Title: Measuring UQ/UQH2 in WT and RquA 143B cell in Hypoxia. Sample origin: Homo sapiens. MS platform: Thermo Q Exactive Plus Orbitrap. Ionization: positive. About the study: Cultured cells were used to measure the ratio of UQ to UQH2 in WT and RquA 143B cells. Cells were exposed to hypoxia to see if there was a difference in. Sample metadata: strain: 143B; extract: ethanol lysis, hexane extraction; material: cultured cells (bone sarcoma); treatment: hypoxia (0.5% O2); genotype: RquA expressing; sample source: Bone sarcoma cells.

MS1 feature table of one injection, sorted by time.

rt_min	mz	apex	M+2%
4.17	952.707	3.4e4	-
4.18	776.633	1.2e5	-
4.18	839.641	4.3e4	-
4.18	910.642	8.4e4	-
4.18	731.631	4.1e4	-
4.18	648.479	3.4e4	-
4.19	915.601	3.8e4	-
4.19	896.554	4.5e4	-
4.20	631.363	1.1e5	-
4.20	966.626	5.0e4	-
4.20	865.671	4.6e4	-
4.20	648.385	4.1e4	-
4.20	648.979	3.5e4	-
4.20	813.636	1.1e5	-
4.20	605.607	5.3e4	-
4.20	644.637	3.8e4	-
4.21	629.640	7.5e4	-
4.21	803.673	6.9e4	-
4.21	817.642	5.5e4	-
4.21	602.615	5.3e4	-
4.21	603.965	7.2e4	-
4.21	942.612	7.0e4	-
4.21	856.522	5.9e4	-
4.22	736.040	3.9e4	-
4.22	626.625	1.5e5	-
4.22	764.504	9.7e4	-
4.22	683.402	3.6e4	-
4.22	603.455	9.0e4	-
4.22	659.482	4.1e4	-
4.22	941.611	1.5e5	-
4.22	962.672	1.1e5	-
4.22	950.633	7.4e4	-
4.22	680.480	7.0e4	-
4.22	963.671	6.7e4	-
4.22	756.555	5.1e4	-
4.23	955.570	9.3e4	32
4.23	764.527	8.9e4	-
4.23	849.689	5.4e4	-
4.23	648.483	5.1e4	-
4.23	749.425	4.9e4	-
4.23	637.363	4.6e4	-
4.23	709.560	4.0e4	-
4.23	652.446	3.5e4	-
4.23	826.686	6.3e4	-
4.23	693.554	5.8e4	-
4.23	658.652	5.2e4	-
4.23	781.574	4.6e4	-
4.23	643.656	4.2e4	-
4.23	967.620	3.5e4	-
4.23	677.500	5.3e4	-
4.24	642.424	6.8e4	-
4.24	932.620	5.8e4	-
4.24	742.588	4.0e4	-
4.24	722.582	9.1e4	-
4.24	678.494	4.9e4	-
4.24	741.485	3.7e4	-
4.24	678.002	3.5e4	-
4.25	707.023	3.5e4	-
4.25	664.552	4.1e4	-
4.25	623.385	7.1e4	-
4.25	629.629	7.1e4	-
4.25	896.675	6.9e4	22
4.25	901.623	4.9e4	-
4.26	603.459	1.0e5	-
4.26	922.674	4.6e4	-
4.26	632.985	9.4e4	-
4.26	744.465	4.4e4	-
4.26	922.679	4.3e4	-
4.26	602.625	3.9e4	-
4.27	661.506	1.5e5	-
4.27	727.430	9.7e4	-
4.27	677.475	6.5e4	-
4.27	704.245	4.0e4	-
4.27	805.590	4.9e4	-
4.27	927.637	4.8e4	-
4.27	826.660	4.2e4	-
4.28	962.634	1.7e5	22
4.28	627.534	1.3e5	-
4.28	602.525	8.6e4	-
4.28	813.611	1.2e5	-
4.28	827.536	5.9e4	-
4.28	656.509	4.8e4	-
4.28	606.615	4.4e4	-
4.28	851.665	4.2e4	-
4.28	681.492	3.5e4	-
4.28	638.629	3.5e4	-
4.28	657.504	3.4e4	-
4.28	813.596	1.3e5	-
4.28	607.490	1.2e5	18
4.28	799.638	1.0e5	-
4.28	788.494	9.7e4	-
4.28	663.450	9.4e4	-
4.28	603.539	5.1e4	-
4.28	781.565	4.3e4	-
4.28	791.432	4.3e4	-
4.28	602.610	3.9e4	-
4.28	803.544	6.6e4	-
4.29	865.682	3.7e4	-
4.29	631.514	9.3e4	-
4.29	606.630	5.3e4	-
4.29	609.597	3.7e4	-
4.29	988.650	3.6e4	-
4.29	632.485	1.3e5	-
4.29	662.006	1.2e5	-
4.29	691.028	1.3e5	-
4.29	670.465	1.3e5	-
4.30	739.525	6.8e4	-
4.30	653.442	4.5e4	-
4.30	682.453	1.7e5	-
4.30	602.532	4.0e4	-
4.30	990.666	1.4e5	29
4.30	681.415	8.5e4	-
4.30	954.722	7.4e4	24
4.30	710.486	6.7e4	-
4.30	756.633	6.2e4	-
4.30	727.515	5.0e4	-
4.30	849.696	3.9e4	-
4.30	698.450	9.8e4	-
4.30	994.717	8.4e4	-
4.30	629.643	8.0e4	-
4.30	708.547	6.8e4	-
4.30	658.656	6.3e4	-
4.30	609.588	3.9e4	-
4.31	765.535	1.6e5	-
4.31	720.049	1.3e5	-
4.31	664.453	5.5e4	-
4.31	829.552	4.5e4	-
4.31	630.402	3.6e4	-
4.32	633.499	7.4e4	-
4.32	811.592	1.3e5	-
4.32	736.580	6.9e4	-
4.32	717.425	4.2e4	-
4.32	849.679	4.1e4	-
4.32	694.565	3.4e4	-
4.32	791.668	9.8e4	-
4.32	713.460	7.2e4	-
4.32	601.522	5.4e4	-
4.33	605.470	9.3e4	-
4.33	600.518	7.1e4	-
4.33	625.508	6.9e4	-
4.33	839.603	1.6e5	21
4.33	846.628	6.6e4	-
4.33	742.573	5.8e4	-
4.33	826.683	4.2e4	-
4.33	623.384	4.1e4	-
4.33	855.571	3.8e4	-
4.33	778.582	1.2e5	-
4.33	640.640	9.8e4	-
4.33	764.630	6.9e4	-
4.33	655.566	4.9e4	-
4.33	890.692	4.3e4	-
4.33	865.674	3.8e4	-
4.33	828.693	9.7e4	-
4.33	701.428	9.1e4	-
4.33	602.613	6.1e4	-
4.33	829.707	5.0e4	-
4.33	646.627	4.6e4	-
4.33	626.519	4.3e4	-
4.33	722.592	3.4e4	-
4.34	724.505	1.4e5	-
4.34	817.658	4.2e4	-
4.34	996.723	4.1e4	-
4.34	896.705	3.9e4	-
4.34	627.530	3.8e4	-
4.34	749.069	1.2e5	-
4.34	627.418	6.7e4	-
4.34	666.650	3.7e4	-
4.34	604.455	4.2e4	-
4.34	644.640	3.4e4	-
4.34	650.649	3.4e4	-
4.35	974.746	7.8e4	-
4.35	618.622	6.4e4	-
4.35	605.606	4.9e4	-
4.35	777.588	1.4e5	-
4.35	807.109	7.6e4	-
4.35	612.165	4.3e4	43
4.36	725.553	9.7e4	20
4.36	836.126	5.7e4	-
4.36	840.645	3.4e4	-
4.36	711.436	9.0e4	-
4.36	801.634	8.4e4	-
4.36	635.522	4.1e4	-
4.37	751.568	1.2e5	-
4.37	807.591	1.0e5	-
4.37	819.646	7.4e4	-
4.37	816.608	1.7e5	-
4.37	818.635	1.3e5	-
4.37	832.590	5.6e4	-
4.37	750.636	4.3e4	-
4.37	846.637	3.5e4	-
4.38	834.597	1.6e5	-
4.38	602.604	4.8e4	-
4.38	831.587	4.8e4	-
4.38	644.632	3.9e4	-
4.38	831.565	4.3e4	-
4.38	704.567	1.3e5	-
4.38	837.630	1.0e5	-
4.39	659.545	3.4e4	-
4.40	627.419	1.5e5	-
4.40	865.151	4.4e4	-
4.41	629.648	7.2e4	-
4.41	710.452	4.5e4	-
4.41	711.442	5.4e4	-
4.41	606.630	4.5e4	-
4.41	726.475	4.3e4	-
4.42	794.687	6.4e4	-
4.42	660.665	4.8e4	-
4.42	644.630	3.9e4	-
4.42	677.423	5.6e4	-
4.42	638.628	3.4e4	-
4.43	649.400	1.5e5	-
4.43	694.455	6.4e4	-
4.43	663.453	1.3e5	-
4.43	653.544	6.6e4	-
4.43	654.556	4.8e4	-
4.43	695.455	4.8e4	-
4.43	722.495	3.9e4	-
4.43	686.180	3.5e4	-
4.43	855.745	9.6e4	-
4.43	629.553	5.6e4	-
4.43	680.479	3.8e4	-
4.43	946.721	7.0e4	-
4.43	883.769	4.0e4	-
4.44	616.631	1.3e5	-
4.44	620.491	3.6e4	-
4.44	677.504	3.9e4	-
4.44	623.426	3.8e4	-
4.44	646.633	3.8e4	-
4.44	665.568	3.6e4	-
4.44	854.706	1.0e5	-
4.44	635.526	1.0e5	-
4.44	618.615	5.9e4	-
4.44	739.842	5.7e4	-
4.44	642.582	1.7e5	-
4.44	634.510	7.7e4	-
4.44	729.542	5.9e4	-
4.44	621.545	5.5e4	-
4.44	636.519	5.2e4	-
4.44	624.562	1.5e5	-
4.44	609.325	3.8e4	-
4.45	664.567	1.4e5	-
4.45	855.702	6.9e4	-
4.45	639.511	4.3e4	-
4.45	606.613	1.0e5	-
4.45	788.913	9.4e4	-
4.45	832.920	9.2e4	-
4.45	625.575	9.0e4	-
4.45	875.667	7.6e4	-
4.45	879.703	7.2e4	-
4.45	627.627	6.0e4	-
4.45	672.597	4.5e4	-
4.45	895.691	9.9e4	-
4.45	832.989	9.7e4	-
4.45	788.855	9.6e4	-
4.45	831.671	6.8e4	-
4.45	751.545	5.7e4	-
4.45	617.635	4.8e4	-
4.45	704.061	4.2e4	-
4.45	973.749	1.4e5	-
4.45	637.482	7.5e4	-
4.45	688.611	7.2e4	-
4.45	970.705	6.6e4	-
4.45	686.602	5.8e4	-
4.46	730.574	1.3e5	-
4.46	678.514	9.1e4	-
4.46	615.405	8.5e4	-
4.46	954.716	7.3e4	-
4.46	615.493	6.7e4	-
4.46	884.607	6.6e4	-
4.46	656.652	3.8e4	-
4.46	712.530	3.7e4	-
4.46	601.437	1.5e5	-
4.46	847.647	1.2e5	-
4.46	624.556	1.1e5	-
4.46	695.555	8.1e4	-
4.46	963.547	7.2e4	-
4.46	922.716	6.3e4	-
4.46	982.727	4.2e4	-
4.46	869.681	1.2e5	-
4.46	659.516	6.4e4	-
4.46	968.704	5.9e4	-
4.46	894.694	1.6e5	-
4.46	738.510	1.3e5	-
4.46	702.544	8.6e4	-
4.46	629.634	7.3e4	-
4.46	945.706	7.2e4	-
4.47	644.631	3.5e4	-
4.47	957.735	6.5e4	-
4.47	681.492	5.0e4	-
4.47	626.630	1.2e5	-
4.47	874.659	8.6e4	-
4.47	916.681	7.0e4	-
4.47	724.539	6.4e4	-
4.47	830.689	1.2e5	-
4.47	628.639	1.3e5	-
4.47	873.694	1.0e5	-
4.47	602.624	4.8e4	-
4.47	872.709	1.4e5	-
4.47	880.699	7.3e4	-
4.47	948.735	6.1e4	-
4.48	893.707	9.8e4	-
4.48	681.487	6.8e4	-
4.48	714.518	6.5e4	-
4.48	968.711	6.3e4	-
4.48	727.572	5.4e4	-
4.48	878.709	1.2e5	-
4.48	860.673	1.2e5	-
4.48	861.675	1.1e5	-
4.48	629.551	7.9e4	-
4.48	657.515	7.3e4	-
4.48	832.925	7.1e4	-
4.48	841.647	1.4e5	-
4.48	944.706	8.9e4	-
4.48	855.701	6.9e4	-
4.48	627.631	4.9e4	-
4.48	946.715	1.6e5	-
4.48	717.560	1.4e5	-
4.48	827.679	1.3e5	-
4.48	888.654	1.1e5	-
4.48	956.732	1.0e5	-
4.48	877.696	9.1e4	-
4.48	726.554	6.5e4	-
4.48	997.738	1.6e5	-
4.48	872.699	1.5e5	-
4.48	921.707	1.0e5	-
4.48	976.762	9.9e4	-
4.48	601.524	5.5e4	-
4.48	600.520	4.7e4	-
4.48	664.611	4.3e4	-
4.49	669.543	1.1e5	-
4.49	614.484	6.9e4	-
4.49	715.529	5.6e4	-
4.49	885.639	1.5e5	-
4.49	888.647	1.2e5	-
4.49	874.671	9.2e4	-
4.49	916.670	7.1e4	-
4.49	669.648	3.5e4	-
4.49	616.632	1.3e5	-
4.49	911.651	6.7e4	-
4.49	694.564	5.6e4	-
4.49	648.528	4.7e4	-
4.49	653.656	4.3e4	-
4.49	618.508	4.1e4	-
4.49	723.504	3.5e4	-
4.49	760.303	7.0e4	-
4.49	917.694	4.0e4	-
4.49	860.714	1.7e5	-
4.49	831.696	1.3e5	-
4.49	649.531	1.2e5	-
4.49	832.335	8.9e4	-
4.49	662.648	3.4e4	-
4.50	617.512	1.4e5	-
4.50	919.701	8.5e4	-
4.50	606.623	7.9e4	-
4.50	725.543	7.5e4	-
4.50	601.617	5.8e4	-
4.50	660.662	5.2e4	-
4.50	751.645	4.2e4	-
4.50	629.546	3.7e4	-
4.50	668.654	1.3e5	-
4.50	712.528	8.6e4	-
4.50	731.566	7.8e4	-
4.50	645.616	7.1e4	-
4.50	672.600	4.9e4	-
4.50	630.387	1.1e5	-
4.50	652.550	3.7e4	-
4.50	643.497	1.2e5	-
4.50	886.636	7.4e4	-
4.50	635.538	7.4e4	-
4.50	602.623	3.8e4	-
4.51	725.554	9.5e4	-
4.51	875.676	6.4e4	-
4.51	983.699	4.5e4	-
4.51	655.469	4.1e4	-
4.51	670.411	3.4e4	-
4.51	830.568	1.5e5	-
4.51	874.661	8.8e4	-
4.51	727.570	8.1e4	-
4.51	715.544	7.3e4	-
4.51	898.737	6.1e4	-
4.51	625.419	5.9e4	-
4.51	968.720	5.3e4	-
4.51	912.666	4.7e4	-
4.51	618.619	1.4e5	-
4.51	666.647	1.3e5	-
4.51	918.691	1.2e5	-
4.51	737.552	1.1e5	-
4.51	655.574	9.6e4	-
4.51	600.615	9.5e4	-
4.51	879.715	6.8e4	-
4.51	683.523	5.3e4	-
4.51	698.570	4.1e4	-
4.51	723.603	3.9e4	-
4.51	613.444	1.6e5	-
4.51	867.661	1.4e5	-
4.51	621.540	1.1e5	-
4.51	876.668	9.2e4	-
4.51	644.505	8.8e4	-
4.51	664.631	8.2e4	-
4.51	616.579	6.5e4	-
